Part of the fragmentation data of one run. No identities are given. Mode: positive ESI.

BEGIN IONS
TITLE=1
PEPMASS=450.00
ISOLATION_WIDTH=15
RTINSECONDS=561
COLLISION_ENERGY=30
57.0706 81
59.0610 129
64.9780 81
69.0706 76
80.9483 133
89.0602 111
98.0602 121
149.0234 101
154.0498 109
239.1482 106
267.0627 87
321.0745 83
410.1203 92
428.1333 999
429.1370 259
443.3324 114
445.1601 710
446.1624 209
END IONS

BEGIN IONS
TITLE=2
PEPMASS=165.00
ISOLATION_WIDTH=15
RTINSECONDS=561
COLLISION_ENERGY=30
51.9407 204
89.0714 210
90.9481 177
104.9635 207
107.0857 171
109.0649 298
116.9663 236
122.9739 180
123.0804 234
130.9817 212
132.9585 459
134.0724 184
157.0176 466
158.0166 434
158.1538 178
159.0130 195
163.0386 231
163.1115 999
END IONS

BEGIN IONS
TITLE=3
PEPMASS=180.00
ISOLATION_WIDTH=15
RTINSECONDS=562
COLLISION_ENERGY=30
51.9407 110
67.9355 81
80.9456 95
116.9663 373
119.9509 101
123.0805 104
130.9817 338
132.1018 79
132.9587 171
144.9973 189
149.0231 92
156.9976 98
159.0129 999
160.0135 148
161.0092 137
163.9769 132
172.9930 94
177.9562 110
END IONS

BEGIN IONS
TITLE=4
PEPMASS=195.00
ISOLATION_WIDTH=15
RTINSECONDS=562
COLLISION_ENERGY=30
57.0706 228
69.0705 312
74.0970 424
81.0703 202
83.0861 148
89.0603 151
95.0859 256
107.0857 176
109.1014 160
111.1169 139
121.1011 173
123.0806 143
132.1018 149
139.1116 285
156.9982 512
172.9929 221
187.0087 999
195.1737 145
END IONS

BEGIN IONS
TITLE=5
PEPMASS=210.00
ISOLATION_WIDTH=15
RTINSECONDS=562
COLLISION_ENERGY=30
57.0706 48
80.9484 113
141.0002 63
149.0231 88
156.9978 55
160.9166 264
171.0137 285
174.9323 95
175.9036 95
177.9563 48
186.9686 341
187.0081 111
188.9477 137
201.0242 463
202.0250 58
202.9635 999
209.1161 58
209.1534 57
END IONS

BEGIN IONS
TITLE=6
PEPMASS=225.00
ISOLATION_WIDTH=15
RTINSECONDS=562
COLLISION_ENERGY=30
57.0706 203
69.0705 175
81.0704 193
90.9771 841
93.0703 242
95.0494 255
95.0859 229
109.1014 153
141.0002 240
159.0129 153
171.0137 325
185.0294 802
187.0085 233
201.0240 426
215.0399 999
217.0190 171
219.0460 158
224.1277 291
END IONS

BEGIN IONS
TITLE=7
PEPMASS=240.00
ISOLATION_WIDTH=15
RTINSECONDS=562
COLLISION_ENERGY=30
57.0706 283
69.0705 100
81.0704 130
83.0859 100
91.0584 128
95.0859 145
107.0526 97
171.0137 116
201.0241 262
223.0634 252
226.8935 104
231.0345 240
235.0109 142
235.1685 113
237.0790 999
237.1466 107
238.0802 224
239.0767 114
END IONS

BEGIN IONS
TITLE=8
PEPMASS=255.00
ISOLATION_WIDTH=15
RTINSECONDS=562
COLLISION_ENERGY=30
51.9407 307
57.0706 492
69.0705 334
80.9483 286
81.0704 483
83.0860 270
95.0860 403
98.9845 309
109.1015 312
185.0298 270
209.1173 248
215.0397 399
218.8681 404
245.0500 443
249.1843 999
250.1889 224
251.1261 327
253.1419 254
END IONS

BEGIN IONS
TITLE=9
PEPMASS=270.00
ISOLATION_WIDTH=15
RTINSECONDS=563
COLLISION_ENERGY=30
51.9408 454
55.0550 255
57.0706 804
67.9355 273
69.0705 402
70.0658 262
71.0862 496
81.0704 411
83.0860 324
85.1015 230
88.0761 520
95.0859 676
106.0864 329
109.1015 327
218.8681 999
219.8733 293
220.8843 504
236.8783 247
END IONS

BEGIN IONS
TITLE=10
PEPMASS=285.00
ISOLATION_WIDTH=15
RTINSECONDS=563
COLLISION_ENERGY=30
51.9407 127
57.0706 185
69.0705 158
71.0862 119
81.0704 153
83.0860 119
95.0858 174
102.9484 157
109.1013 109
149.0232 99
208.8830 148
218.8683 276
220.8842 330
281.2948 356
282.2781 999
283.2598 97
283.2873 132
284.2945 255
END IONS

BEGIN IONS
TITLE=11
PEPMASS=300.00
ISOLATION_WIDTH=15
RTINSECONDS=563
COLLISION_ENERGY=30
51.9407 368
57.0706 648
67.0551 291
69.0706 356
80.9483 357
81.0704 450
83.0859 334
90.9770 350
93.0371 418
95.0858 523
109.1015 400
121.1012 307
218.8685 999
220.8849 509
226.8931 322
236.8792 336
282.2787 374
293.1739 310
END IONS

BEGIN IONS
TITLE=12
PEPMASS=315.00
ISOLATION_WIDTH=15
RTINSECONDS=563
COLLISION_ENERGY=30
57.0706 446
69.0704 201
71.0861 317
75.0267 163
77.0423 428
79.0215 163
83.0861 175
91.0579 633
93.0370 820
95.0858 175
105.0736 180
209.1171 190
237.1117 204
309.2021 205
309.3259 358
310.3088 999
311.3130 260
313.2732 661
END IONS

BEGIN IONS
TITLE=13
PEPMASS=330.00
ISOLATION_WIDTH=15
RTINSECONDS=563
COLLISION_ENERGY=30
57.0707 54
75.0266 334
93.0370 999
94.0357 41
95.0856 47
325.2917 417
326.2939 115
END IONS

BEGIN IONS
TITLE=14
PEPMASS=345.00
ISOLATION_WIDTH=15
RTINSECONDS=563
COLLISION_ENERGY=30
57.0706 171
59.0319 273
61.0111 245
71.0862 137
73.0474 228
75.0266 432
77.0423 672
79.0215 158
83.0860 117
91.0578 806
93.0370 918
97.1015 134
105.0733 266
111.1170 108
329.3228 999
330.3257 321
341.3054 198
343.3399 122
END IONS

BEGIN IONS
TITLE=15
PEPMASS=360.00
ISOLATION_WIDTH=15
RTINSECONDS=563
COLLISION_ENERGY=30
57.0706 231
67.0549 113
69.0705 119
71.0862 181
75.0266 239
81.0703 135
90.9770 115
93.0370 999
95.0859 218
107.0526 255
109.1015 140
266.9819 455
267.9831 112
323.2760 306
341.3044 200
353.2654 847
354.2686 203
358.3677 101
END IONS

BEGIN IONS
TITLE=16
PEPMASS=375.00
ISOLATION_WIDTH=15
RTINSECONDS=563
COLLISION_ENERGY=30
57.0705 253
64.9779 205
67.0548 188
69.0703 270
71.0861 233
75.0267 409
77.0423 290
80.9483 357
81.0701 205
83.0859 171
89.0602 311
91.0581 460
93.0370 999
95.0858 292
109.1011 270
123.1166 174
266.9807 225
357.3542 381
END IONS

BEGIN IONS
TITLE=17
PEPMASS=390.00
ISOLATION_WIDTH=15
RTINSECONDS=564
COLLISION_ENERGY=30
57.0706 312
64.9780 154
69.0706 212
71.0862 254
80.9484 299
81.0702 194
83.0859 143
89.0601 185
93.0370 185
95.0860 196
107.0528 156
109.1012 154
149.0232 999
167.0342 166
181.0710 115
195.1233 203
197.2016 342
377.3527 137
END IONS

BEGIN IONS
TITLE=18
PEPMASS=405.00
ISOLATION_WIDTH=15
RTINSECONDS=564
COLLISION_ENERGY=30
57.0706 250
64.9780 261
67.0548 198
69.0705 266
75.0267 178
77.0421 158
80.9484 631
83.0860 163
89.0602 344
90.9770 201
93.0370 411
95.0858 278
107.0525 857
109.1015 214
169.0347 169
399.3056 230
399.3500 999
400.3506 369
END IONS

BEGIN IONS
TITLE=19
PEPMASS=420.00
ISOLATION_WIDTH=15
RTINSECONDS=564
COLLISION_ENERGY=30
57.0706 550
64.9780 167
69.0705 180
71.0862 791
80.9482 372
85.1017 444
89.0602 266
93.0371 276
95.0860 170
107.0527 241
119.0856 999
127.1480 154
149.0232 744
171.0136 178
185.0297 153
237.0799 294
239.1486 210
413.2661 167
END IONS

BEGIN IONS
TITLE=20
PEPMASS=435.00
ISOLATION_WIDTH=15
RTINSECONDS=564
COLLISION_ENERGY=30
57.0706 561
64.9781 481
69.0704 460
80.9484 962
82.9453 393
89.0601 999
90.9771 995
93.0369 322
95.0859 461
109.1013 355
133.0856 522
158.9641 339
185.0285 565
199.0449 369
226.9515 411
237.0794 473
239.1486 928
429.3175 600
END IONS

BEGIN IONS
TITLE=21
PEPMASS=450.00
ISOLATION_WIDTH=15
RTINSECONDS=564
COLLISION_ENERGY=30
57.0707 103
59.0610 89
80.9483 117
89.0601 115
98.0604 143
109.1014 72
133.0857 73
149.0236 86
154.0494 154
239.1486 82
267.0646 88
321.0760 108
410.1217 81
428.1337 999
429.1360 278
443.3332 102
445.1600 758
446.1635 237
END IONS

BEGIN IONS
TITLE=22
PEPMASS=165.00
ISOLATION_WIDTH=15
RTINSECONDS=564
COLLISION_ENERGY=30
51.9407 191
72.0450 159
89.0714 186
90.9481 166
104.9636 208
109.0650 276
116.9663 201
119.9510 176
122.9740 172
123.0804 203
130.9817 212
132.9586 444
157.0177 503
158.0168 422
158.1538 167
159.0128 211
163.0388 230
163.1115 999
END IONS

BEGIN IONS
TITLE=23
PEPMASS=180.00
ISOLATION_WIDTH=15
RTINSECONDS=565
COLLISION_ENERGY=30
51.9407 100
80.9455 73
95.0859 72
116.9663 333
119.9510 105
123.0804 87
130.9817 301
131.9531 67
132.9588 156
144.9972 159
149.0231 84
156.9975 86
159.0130 999
160.0133 123
161.0092 131
163.9769 122
172.9927 73
177.9562 85
END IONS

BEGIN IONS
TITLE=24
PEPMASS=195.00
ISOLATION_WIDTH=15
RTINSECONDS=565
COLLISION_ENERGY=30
57.0706 173
69.0705 303
74.0970 345
81.0704 175
83.0860 148
89.0600 144
95.0860 197
107.0858 133
109.1013 144
111.1170 151
121.1013 140
132.1018 158
137.0961 126
139.1117 204
156.9982 486
172.9931 223
187.0086 999
195.1742 150
END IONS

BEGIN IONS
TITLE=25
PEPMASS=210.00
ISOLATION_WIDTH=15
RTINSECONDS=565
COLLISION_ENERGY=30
57.0707 55
80.9484 151
141.0002 74
149.0231 75
156.9981 56
160.9166 233
171.0137 278
174.9322 99
175.9039 98
177.9562 57
186.9686 316
187.0084 124
188.9478 124
201.0243 427
202.0246 57
202.9635 999
209.1168 59
209.1534 48
END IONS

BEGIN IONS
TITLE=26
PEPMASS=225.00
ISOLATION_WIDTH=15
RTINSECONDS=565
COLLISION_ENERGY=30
57.0707 185
69.0706 154
81.0705 189
90.9771 788
93.0703 252
95.0496 224
95.0860 212
109.1013 143
141.0003 236
159.0128 129
171.0137 288
185.0295 589
187.0090 227
201.0239 341
215.0399 999
217.0191 163
219.0452 157
224.1281 302
END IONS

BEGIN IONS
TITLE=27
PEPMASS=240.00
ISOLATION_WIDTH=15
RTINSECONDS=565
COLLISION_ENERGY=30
57.0706 235
69.0705 98
81.0704 117
83.0861 96
91.0581 161
95.0860 147
171.0137 94
201.0242 230
205.0002 99
223.0635 245
226.8934 101
231.0348 230
235.0109 113
235.1690 111
237.0790 999
237.1465 118
238.0795 229
239.0734 128
END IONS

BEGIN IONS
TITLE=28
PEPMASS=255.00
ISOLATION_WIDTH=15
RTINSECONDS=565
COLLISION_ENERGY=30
51.9408 347
57.0706 563
69.0705 328
80.9485 330
81.0704 327
83.0860 261
93.0370 255
95.0860 462
98.9846 285
109.1013 390
185.0296 328
209.1166 322
215.0401 440
218.8684 397
245.0508 560
249.1846 999
251.1265 363
253.1405 283
END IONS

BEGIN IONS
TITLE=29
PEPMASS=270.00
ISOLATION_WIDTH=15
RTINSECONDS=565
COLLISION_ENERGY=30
51.9407 507
55.0549 230
57.0706 849
67.9354 244
69.0705 378
70.0657 348
71.0862 510
81.0704 412
83.0861 313
88.0762 541
95.0859 522
106.0866 326
109.1013 380
218.8683 999
219.8755 284
220.8846 598
236.8786 352
256.2629 226
END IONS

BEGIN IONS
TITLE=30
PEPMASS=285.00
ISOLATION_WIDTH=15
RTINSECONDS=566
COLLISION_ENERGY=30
51.9407 69
55.0550 61
57.0706 147
69.0705 87
71.0862 69
81.0704 86
95.0858 93
102.9484 112
109.1015 63
208.8833 100
218.8684 170
220.8842 211
236.8786 77
242.2475 64
281.2948 319
282.2780 999
283.2859 168
284.2948 124
END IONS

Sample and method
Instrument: Thermo Q Exactive Orbitrap
Study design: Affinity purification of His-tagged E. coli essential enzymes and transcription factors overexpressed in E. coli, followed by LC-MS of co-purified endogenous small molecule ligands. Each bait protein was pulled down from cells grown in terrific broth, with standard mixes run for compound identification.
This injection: method: positive ion mode, C18 reversed phase; material: small molecule standard mixes; run type: standard; chromatography: Reversed phase; Thermo Hypersil GOLD aQ C18 (100 x 2.1mm,1.9um); sample source: standards (STD)
Title: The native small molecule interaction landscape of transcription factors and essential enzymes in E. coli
